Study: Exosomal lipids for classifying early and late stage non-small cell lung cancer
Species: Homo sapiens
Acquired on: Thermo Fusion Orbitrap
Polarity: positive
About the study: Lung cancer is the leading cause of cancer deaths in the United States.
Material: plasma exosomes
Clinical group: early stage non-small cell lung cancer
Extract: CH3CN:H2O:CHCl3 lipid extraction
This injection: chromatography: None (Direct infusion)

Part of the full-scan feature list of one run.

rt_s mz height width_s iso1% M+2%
42 666.640 3.4e5 38 - -
52 904.831 8.9e4 248 - -
52 689.563 6.4e4 65 - -
52 284.331 5.6e4 65 - -
52 867.684 5.2e4 32 - -
58 712.551 6.2e4 54 - -
58 377.301 6.2e4 27 - -
58 689.555 5.7e4 48 - -
63 836.616 6.5e4 237 - -
63 760.219 5.0e4 70 - -
68 871.715 4.7e4 22 - -
85 739.650 6.1e4 32 - -
85 744.590 4.0e4 32 - -
85 388.128 3.5e4 48 - -
90 556.860 7.6e4 38 - -
90 373.098 4.6e4 54 - -
95 852.801 8.1e4 70 - -
106 776.599 4.7e4 27 - -
112 905.836 4.9e4 75 - -
112 433.331 4.2e4 43 - -
117 761.588 5.3e5 59 - -
117 430.301 5.9e4 102 - -
117 1009.912 4.7e4 54 - -
128 879.821 5.1e4 75 - -
128 280.162 4.2e4 65 - -
133 429.089 7.5e4 237 - -
133 372.259 5.6e4 108 - -
133 906.760 5.6e4 81 - -
133 688.603 5.1e4 48 - -
138 332.292 5.0e4 102 - -
138 414.270 4.5e4 59 - -
144 851.710 6.7e4 237 - -
144 692.634 5.2e4 54 - -
144 642.603 4.6e4 32 - -
144 278.245 4.3e4 54 - -
149 761.588 6.6e5 65 - -
149 900.801 3.5e5 75 - -
149 1325.266 8.3e4 92 - -
149 609.389 7.0e4 199 - -
149 759.587 6.4e4 221 - -
